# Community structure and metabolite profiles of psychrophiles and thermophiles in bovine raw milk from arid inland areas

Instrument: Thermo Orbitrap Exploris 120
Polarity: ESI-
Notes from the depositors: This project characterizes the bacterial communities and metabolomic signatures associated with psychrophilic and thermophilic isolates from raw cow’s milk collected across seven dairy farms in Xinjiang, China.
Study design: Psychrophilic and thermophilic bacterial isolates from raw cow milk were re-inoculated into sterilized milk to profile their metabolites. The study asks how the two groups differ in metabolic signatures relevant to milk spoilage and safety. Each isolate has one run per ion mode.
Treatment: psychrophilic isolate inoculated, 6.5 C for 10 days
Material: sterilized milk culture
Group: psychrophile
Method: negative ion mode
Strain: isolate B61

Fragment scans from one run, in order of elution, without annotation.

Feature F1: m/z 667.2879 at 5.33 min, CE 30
96.961;3
171.016;3
233.065;3
265.148;100
266.152;6
396.030;3
469.491;3
610.519;3

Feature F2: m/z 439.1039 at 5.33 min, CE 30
61.989;8
66.013;9
81.047;8
96.961;9
116.929;24
227.051;8
265.148;100
269.034;66
270.036;12
271.034;16

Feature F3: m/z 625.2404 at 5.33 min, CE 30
78.979;4
227.865;5
265.148;100
266.150;8
562.232;5

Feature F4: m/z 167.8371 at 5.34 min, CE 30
48.068;1
64.080;1
112.856;1
116.902;1
123.009;2
123.138;2
125.025;3
132.832;1
132.868;100
167.837;36

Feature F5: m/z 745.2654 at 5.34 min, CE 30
265.148;100
266.152;6
419.485;2
470.336;2

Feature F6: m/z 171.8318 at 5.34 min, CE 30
62.960;19
85.916;18
134.866;100
136.864;85
154.947;22
171.832;29

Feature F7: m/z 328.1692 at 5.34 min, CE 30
58.636;98
61.768;97
145.822;100
262.551;98

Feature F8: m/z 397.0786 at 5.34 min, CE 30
68.984;16
116.929;22
143.029;16
160.144;17
265.115;15
317.179;15
333.119;93
397.078;100

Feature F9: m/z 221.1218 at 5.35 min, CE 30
78.073;100
105.063;91

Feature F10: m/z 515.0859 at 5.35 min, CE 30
63.064;5
247.980;5
316.809;5
347.012;100
348.014;15
461.097;28

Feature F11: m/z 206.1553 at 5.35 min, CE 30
61.971;3
78.349;3
84.501;3
85.526;3
87.336;3
88.276;3
90.999;3
206.155;100

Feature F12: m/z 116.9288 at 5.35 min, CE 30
73.030;1
99.926;2
116.929;100

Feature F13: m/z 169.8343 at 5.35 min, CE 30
62.056;7
62.072;9
121.048;8
125.025;59
132.868;38
134.866;100
148.876;7
158.990;8
169.834;44

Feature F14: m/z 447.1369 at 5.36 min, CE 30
80.073;15
149.859;14
150.053;15
235.155;17
269.035;100
270.034;75
304.201;15

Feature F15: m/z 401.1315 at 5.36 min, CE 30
59.110;3
87.571;3
97.497;3
130.651;3
251.024;5
269.034;100
270.035;6

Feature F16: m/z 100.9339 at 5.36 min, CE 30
57.035;1
59.014;1
73.030;3
100.934;100

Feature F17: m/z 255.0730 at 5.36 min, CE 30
55.967;87
156.076;100
227.026;83

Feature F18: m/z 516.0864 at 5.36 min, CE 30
347.013;100
348.011;69
461.096;11
462.103;20

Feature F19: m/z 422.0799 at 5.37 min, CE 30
53.294;19
53.354;18
61.989;100
73.320;19
164.371;17
196.044;18
290.954;19

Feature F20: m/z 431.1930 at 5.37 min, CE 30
75.956;6
115.146;7
116.929;9
162.916;14
177.905;8
178.911;28
413.184;9
431.194;100

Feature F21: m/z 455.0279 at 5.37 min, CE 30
62.857;24
76.318;26
80.154;23
145.269;24
152.851;25
391.237;100
409.247;90

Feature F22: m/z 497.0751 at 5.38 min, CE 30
118.282;54
141.293;61
236.116;58
384.626;58
456.062;57
461.099;100

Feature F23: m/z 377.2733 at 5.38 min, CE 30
51.932;16
116.929;100
157.061;15
162.879;16
294.290;18
311.020;15
358.849;32

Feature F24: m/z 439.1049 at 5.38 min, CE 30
122.993;40
231.259;51
269.035;100
270.034;50

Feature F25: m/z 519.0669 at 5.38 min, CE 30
82.119;33
348.010;48
349.012;100
519.066;41

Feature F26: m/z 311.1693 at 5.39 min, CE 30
141.816;5
204.204;6
311.170;100

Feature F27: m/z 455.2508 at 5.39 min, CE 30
72.048;17
81.151;17
240.373;21
291.542;20
391.236;100
409.245;83

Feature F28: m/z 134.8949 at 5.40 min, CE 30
134.048;2
134.867;10
134.895;100
134.916;1
134.922;1
134.940;1
135.031;1
135.046;1

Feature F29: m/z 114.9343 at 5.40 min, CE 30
71.014;6
109.854;4
114.934;100

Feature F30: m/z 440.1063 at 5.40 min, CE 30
100.041;100
145.839;86
161.112;94
269.037;100

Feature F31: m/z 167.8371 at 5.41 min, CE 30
52.067;1
95.015;2
123.009;3
125.025;4
132.868;100
167.837;28

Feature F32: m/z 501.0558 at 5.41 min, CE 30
61.988;47
107.102;43
110.850;51
116.928;94
231.016;54
319.333;48
439.019;92
472.021;100
501.056;45

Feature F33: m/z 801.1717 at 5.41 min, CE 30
121.000;62
150.040;69
485.215;68
557.120;100
577.123;96

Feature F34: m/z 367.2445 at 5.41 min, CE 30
74.054;81
83.866;98
88.974;90
103.875;85
177.827;89
216.124;100

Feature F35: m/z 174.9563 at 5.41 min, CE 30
44.998;18
112.050;23
126.955;19
130.059;21
146.962;100

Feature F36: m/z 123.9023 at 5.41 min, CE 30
56.600;5
71.022;5
76.515;6
113.159;5
123.902;100

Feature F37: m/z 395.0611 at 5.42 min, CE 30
63.957;19
116.920;19
116.928;100
152.996;47
226.988;95
269.035;85
293.250;26
348.011;22
349.011;74
359.084;24
361.418;21

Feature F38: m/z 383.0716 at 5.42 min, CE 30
84.369;37
110.454;43
137.125;35
147.525;32
267.600;36
337.351;100

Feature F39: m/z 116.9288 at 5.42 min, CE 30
73.030;1
99.926;2
116.929;100

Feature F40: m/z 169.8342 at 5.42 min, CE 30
125.025;78
128.029;8
132.868;30
134.866;100
140.149;8
154.039;10
169.835;36
